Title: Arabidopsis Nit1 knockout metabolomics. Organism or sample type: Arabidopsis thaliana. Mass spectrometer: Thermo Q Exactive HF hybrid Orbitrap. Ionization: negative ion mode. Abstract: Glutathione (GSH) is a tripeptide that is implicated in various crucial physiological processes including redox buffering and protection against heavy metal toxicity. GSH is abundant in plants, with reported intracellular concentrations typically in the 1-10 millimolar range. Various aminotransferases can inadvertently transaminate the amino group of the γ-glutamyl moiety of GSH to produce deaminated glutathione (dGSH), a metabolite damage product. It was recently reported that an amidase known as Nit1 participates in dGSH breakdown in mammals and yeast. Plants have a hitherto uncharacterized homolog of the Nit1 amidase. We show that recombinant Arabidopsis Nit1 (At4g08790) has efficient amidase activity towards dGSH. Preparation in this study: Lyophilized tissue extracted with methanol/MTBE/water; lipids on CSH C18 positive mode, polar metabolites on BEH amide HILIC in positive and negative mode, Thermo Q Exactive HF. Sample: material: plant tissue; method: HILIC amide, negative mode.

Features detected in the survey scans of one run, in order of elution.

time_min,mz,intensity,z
4.30,273.027,6.5e5,-
4.30,206.789,6.4e5,-
4.30,325.078,5.6e5,-
4.30,146.017,5.0e5,-
4.30,130.997,4.8e5,-
4.30,170.993,4.1e5,-
4.30,120.995,4.0e5,-
4.30,208.786,3.7e5,-
4.31,99.009,6.2e5,-
4.31,233.808,4.8e5,-
4.31,346.910,3.5e5,-
4.31,253.944,3.4e5,-
4.31,172.969,8.0e5,-
4.31,250.739,7.7e5,-
4.31,231.810,4.6e5,-
4.31,142.968,4.0e5,-
4.32,294.689,1.9e6,-
4.32,222.765,1.8e6,-
4.32,67.736,1.5e6,-
4.32,68.236,1.5e6,-
4.32,272.961,9.9e5,-
4.32,272.926,8.9e5,-
4.32,68.237,8.7e5,-
4.32,67.737,8.7e5,-
4.32,252.935,7.0e5,-
4.32,131.022,5.2e5,-
4.32,407.780,4.6e5,-
4.32,248.741,3.1e5,-
4.32,94.029,2.9e5,-
4.32,395.811,2.9e5,-
4.32,439.760,2.8e5,-
4.32,227.056,2.8e5,-
4.32,154.998,2.5e5,-
4.33,220.766,7.8e5,-
4.33,292.691,6.9e5,-
4.33,163.024,6.2e5,-
4.33,359.834,2.7e5,-
4.34,296.687,1.7e6,-
4.34,387.130,9.2e5,-
4.34,487.706,8.8e5,-
4.34,298.684,6.3e5,-
4.34,254.933,6.3e5,-
4.34,272.931,5.3e5,-
4.34,252.737,4.5e5,-
4.34,279.946,3.0e5,-
4.34,375.605,2.3e6,-
4.34,288.957,2.2e6,-
4.34,290.955,2.0e6,-
4.34,373.607,1.8e6,-
4.34,377.603,1.6e6,-
4.34,224.763,1.3e6,-
4.34,135.044,1.2e6,1
4.34,485.708,9.3e5,-
4.34,405.781,7.5e5,-
4.34,129.038,6.1e5,-
4.34,371.609,5.7e5,-
4.34,143.034,5.2e5,-
4.34,441.758,4.4e5,-
4.34,379.601,4.2e5,-
4.34,331.655,3.9e5,-
4.34,178.843,3.8e5,-
4.34,483.710,3.6e5,-
4.34,180.841,3.2e5,-
4.34,361.832,2.9e5,-
4.34,281.944,2.8e5,-
4.34,179.034,2.7e5,-
4.34,287.705,2.7e5,-
4.35,329.658,3.2e5,-
4.36,397.808,3.3e5,-
4.36,241.758,2.8e5,-
4.36,243.755,2.2e5,-
4.38,180.812,3.7e5,-
4.38,119.049,3.3e5,-
4.38,295.103,2.5e5,-
4.39,345.119,9.3e5,1
4.39,178.815,8.9e5,-
4.39,399.057,2.9e5,-
4.39,173.001,2.9e5,-
4.39,254.092,2.3e5,-
4.40,100.003,2.3e6,-
4.40,147.065,1.7e6,1
4.40,245.007,7.4e5,-
4.40,259.119,3.2e5,-
4.40,227.059,3.1e5,-
4.40,200.020,2.6e5,-
4.40,172.968,2.5e5,-
4.41,134.046,9.5e5,-
4.42,71.013,3.8e6,-
4.43,132.867,8.5e5,-
4.43,133.050,7.7e5,-
4.43,254.088,2.5e5,-
4.44,91.002,1.9e6,-
4.45,134.046,1.6e6,1
4.45,89.023,9.5e5,-
4.45,521.203,8.9e5,1
4.45,353.859,5.8e5,-
4.45,315.885,4.9e5,-
4.45,149.045,2.4e5,-
4.45,165.018,2.4e5,-
4.46,132.867,1.4e6,-
4.46,197.807,1.1e6,-
4.46,160.841,9.1e5,-
4.46,162.838,8.8e5,-
4.46,195.810,8.6e5,-
4.46,351.861,6.6e5,-
4.46,199.804,5.9e5,-
4.46,104.006,4.7e5,-
4.46,195.033,3.9e5,-
4.46,584.199,2.9e5,1
4.46,164.835,2.6e5,-
4.46,317.882,2.6e5,-
4.46,567.209,2.5e5,1
4.47,85.028,2.5e6,-
4.47,272.026,4.2e5,-
4.50,85.028,2.1e6,-
4.50,117.018,1.7e6,-
4.50,142.050,8.2e5,1
4.51,100.003,1.9e6,1
4.51,160.061,9.5e5,1
4.53,163.060,2.1e5,-
4.54,100.932,6.6e5,-
4.55,147.065,1.4e6,-
4.55,100.003,1.8e6,-
4.55,133.050,5.8e5,-
4.55,162.939,4.8e5,-
4.56,91.002,1.9e6,-
4.56,87.008,9.4e5,-
4.56,263.016,2.4e5,-
4.56,119.946,2.3e5,-
4.56,581.188,2.2e5,1
4.58,100.932,6.8e5,-
4.58,190.928,3.1e5,-
4.58,147.065,1.3e6,-
4.58,187.860,9.1e5,-
4.59,146.965,8.6e5,-
4.59,189.857,6.0e5,-
4.59,323.098,5.9e5,1
4.59,214.880,5.2e5,-
4.59,211.028,4.1e5,-
4.59,146.938,3.1e5,-
4.60,137.023,2.2e5,-
4.61,100.003,2.1e6,1
4.61,133.050,5.9e5,1
4.61,128.958,2.7e5,-
4.61,167.055,1.0e6,1
4.61,311.135,9.3e5,1
4.61,322.093,4.2e5,-
4.61,220.061,4.1e5,1
4.61,338.089,2.4e5,-
4.61,179.038,2.3e5,-
4.61,223.046,2.2e5,-
4.64,101.023,1.6e6,-
4.65,83.013,3.3e6,1
4.65,239.077,6.7e5,-
4.65,166.995,3.6e5,-
4.65,61.996,3.3e5,-
4.65,238.009,2.3e5,-
4.66,132.867,2.0e6,-
4.66,73.028,1.2e6,-
4.66,134.864,1.2e6,-
4.66,100.932,8.0e5,-
4.66,63.503,7.5e5,-
4.66,114.018,5.8e5,-
4.66,133.013,3.5e5,-
4.66,154.998,3.3e5,-
4.66,61.978,2.9e5,-
4.66,135.029,2.9e5,-
4.66,60.992,2.9e5,-
4.66,228.929,2.7e5,-
4.66,256.971,2.4e5,-
4.66,303.036,2.3e5,-
4.66,502.266,2.2e5,-
4.66,96.992,2.1e5,-
4.66,161.008,2.1e5,-
4.66,391.033,1.5e6,1
4.66,275.041,9.6e5,-
4.66,400.945,5.9e5,-
4.66,330.047,5.0e5,-
4.66,390.037,4.9e5,-
4.66,86.756,4.9e5,-
4.66,68.997,4.2e5,-
4.66,182.969,4.0e5,-
4.66,263.056,3.0e5,-
4.66,185.008,2.9e5,-
4.66,86.758,2.7e5,-
4.66,94.029,2.5e5,-
4.67,87.007,1.8e6,-
4.67,124.987,1.3e6,-
4.67,127.003,5.9e5,-
4.67,67.018,3.9e5,-
4.67,373.022,3.7e5,-
4.68,147.029,2.3e6,1
4.68,287.004,9.8e5,-
4.68,116.927,7.3e5,-
4.68,88.987,4.1e5,-
4.68,385.151,3.3e5,-
4.68,240.997,3.0e5,-
4.68,320.063,2.8e5,-
4.68,447.959,2.5e5,-
4.68,215.019,2.3e5,-
4.68,398.219,2.1e5,-
4.68,223.061,2.1e5,-
4.69,229.000,2.5e6,-
4.69,101.023,2.2e6,-
4.69,115.002,1.6e6,-
4.69,227.059,9.0e5,-
4.69,238.029,6.3e5,-
4.69,136.862,5.2e5,-
4.69,189.003,4.7e5,-
4.69,254.000,4.6e5,-
4.69,86.032,4.4e5,-
4.69,130.997,4.1e5,-
4.69,63.505,3.9e5,-
4.69,304.068,3.7e5,-
4.69,228.980,3.7e5,-
4.69,170.993,3.1e5,-
4.69,63.991,3.0e5,-
4.69,290.945,2.9e5,-
4.69,100.003,1.9e6,-
4.69,130.050,1.6e6,-
4.69,155.034,8.7e5,-
4.69,227.006,7.1e5,-
4.69,226.937,6.5e5,-
4.69,84.992,3.5e5,-
4.69,253.945,3.0e5,-
4.70,322.078,7.9e5,-
4.70,359.099,2.7e5,-
4.70,329.052,2.2e5,-
4.70,122.024,2.1e5,-
4.71,198.007,1.3e6,-
4.71,521.204,4.0e5,-
4.71,330.083,4.0e5,-
4.71,142.967,3.7e5,-
4.71,281.088,2.2e5,-
4.71,74.990,2.6e6,-
4.72,115.069,1.6e6,-
4.74,100.003,1.4e6,-
4.74,119.034,6.5e5,-
4.74,347.099,5.7e5,-
4.74,88.039,4.2e5,-
4.74,301.093,4.1e5,-
4.74,220.061,3.9e5,-
4.74,61.996,2.6e5,-
4.74,400.097,2.3e5,-
4.74,96.959,8.1e5,-
4.76,231.010,9.4e5,-
4.76,162.838,8.6e5,-
4.76,119.027,8.2e5,-
4.76,353.859,7.9e5,-
4.76,319.898,7.8e5,-
4.76,315.885,6.9e5,-
4.76,321.895,5.7e5,-
4.76,556.066,4.4e5,-
4.76,119.030,4.1e5,-
4.76,222.077,3.3e5,-
4.76,233.007,3.2e5,-
4.77,119.034,1.1e6,-
4.77,258.029,6.9e5,-
4.78,71.013,3.7e6,-
4.78,134.046,2.3e5,-
4.78,175.006,2.2e5,-
4.78,288.987,2.1e5,-
4.79,243.062,1.6e6,-
4.79,101.023,1.4e6,-
4.79,312.095,1.2e6,1
4.79,289.068,7.2e5,-
4.79,480.102,3.2e5,-
4.79,161.045,2.9e5,-
4.79,179.055,2.9e5,-
4.79,306.058,2.5e5,-
4.79,164.835,2.2e5,-
4.79,357.872,2.1e5,-
4.80,100.003,1.3e6,-
4.80,160.841,7.8e5,-
4.80,351.862,7.3e5,-
4.80,189.857,5.5e5,-
4.80,317.882,4.2e5,-
4.80,173.016,2.5e5,-
4.80,199.804,2.4e5,-
4.80,156.996,2.3e5,-
4.80,214.070,2.3e5,-
4.81,187.860,7.7e5,-
4.82,379.125,2.3e6,1
4.82,399.094,1.5e6,1
4.82,132.867,9.8e5,-
4.82,370.187,5.7e5,1
4.82,381.083,2.4e5,-
4.82,172.999,2.3e5,-
4.83,72.992,8.7e5,-
4.83,226.986,2.9e5,-
4.83,254.003,2.6e5,-
4.83,227.056,2.6e5,-
4.83,173.017,2.1e5,-
4.84,121.028,8.1e5,-
4.85,214.880,5.9e5,-
4.85,254.092,2.2e5,-
4.86,132.867,1.2e6,-
4.86,197.807,8.4e5,-
4.86,134.864,7.3e5,-
4.86,195.810,5.9e5,-
4.86,353.108,2.1e5,-
4.86,190.050,1.6e6,1
4.86,385.151,8.9e5,1
4.86,146.965,3.3e5,-
4.86,272.026,3.0e5,-
4.86,368.081,2.2e5,-
4.87,136.862,3.0e5,-
4.87,389.124,2.4e5,1
4.88,87.007,9.2e5,-
4.88,614.174,6.8e5,1
4.88,311.135,6.4e5,1
4.88,587.155,2.8e5,-
4.89,552.181,6.2e5,1
4.90,91.002,2.0e6,-
4.90,387.076,3.2e5,-
4.91,83.013,9.8e5,-
4.91,87.007,8.9e5,-
4.91,456.225,3.2e5,1
4.92,89.023,1.3e6,-
4.92,429.068,1.2e6,1
4.93,640.153,1.6e6,1
4.93,100.003,9.9e5,-
4.93,613.134,3.7e5,1
4.93,751.174,2.4e5,1
4.94,112.987,3.6e6,1
4.94,71.013,2.5e6,-
4.94,85.028,1.8e6,-
4.94,87.007,8.5e5,-
4.94,352.104,6.3e5,-
4.94,623.163,6.1e5,1
4.94,767.170,4.6e5,1
4.94,83.013,8.6e5,1
4.94,239.077,5.7e5,1
4.94,139.050,5.7e5,-
4.95,381.032,8.8e5,1
4.96,89.023,3.3e6,1
4.96,161.008,2.4e6,1
4.97,486.141,3.4e6,1
4.97,379.016,3.0e6,1
4.97,416.106,2.6e6,1
4.97,145.013,1.6e6,-
4.97,197.012,8.1e5,-
4.97,351.980,2.9e5,-
4.97,118.022,2.1e5,-
4.97,96.959,5.1e5,-
4.97,516.152,4.2e5,1
4.97,335.986,3.9e5,-
4.97,288.930,2.7e5,-
4.97,430.121,2.3e5,-
4.97,341.996,2.1e5,-
4.98,89.023,2.6e6,-
5.00,71.013,2.3e6,-
5.00,324.808,2.3e5,-
5.00,194.103,9.6e5,1
5.02,197.807,1.9e6,-
5.02,96.959,1.8e6,-
5.02,195.810,1.5e6,-
5.02,199.804,8.8e5,-
5.02,351.862,8.3e5,-
5.02,315.885,7.7e5,-
5.02,556.067,7.1e5,1
5.02,353.859,6.9e5,-
5.02,100.932,5.9e5,-
5.02,119.027,4.7e5,-
5.02,317.882,4.2e5,-
5.02,134.894,2.6e5,-
5.02,119.030,2.5e5,-
5.02,480.102,2.4e5,-
5.04,551.178,2.9e6,1
5.04,85.028,1.7e6,-
5.05,614.174,6.1e5,1
5.05,214.996,5.5e5,-
5.05,587.155,2.4e5,1
5.06,101.023,7.8e5,-
5.06,242.015,7.4e5,1
5.06,205.994,3.3e5,-
5.07,224.005,5.9e5,-
5.07,146.965,4.0e5,-
5.07,116.927,3.3e5,-
5.09,75.007,2.5e6,1
5.09,277.020,2.5e6,1
5.09,72.992,6.5e5,-
5.09,283.031,2.6e5,-
5.10,71.013,1.9e6,-
5.10,100.003,9.8e5,-
5.10,399.170,6.0e5,1
5.10,100.932,5.7e5,-
5.10,130.022,4.0e5,-
5.11,681.169,6.1e5,1
5.11,364.125,3.3e6,1
5.11,640.153,2.5e6,1
5.11,85.028,1.8e6,-
5.11,132.867,1.3e6,-
5.11,134.864,9.5e5,-
5.11,83.013,7.6e5,-
5.11,156.066,6.5e5,-
5.11,613.134,5.6e5,1
5.11,623.163,5.5e5,1
5.11,665.174,4.7e5,1
5.11,318.119,4.4e5,1
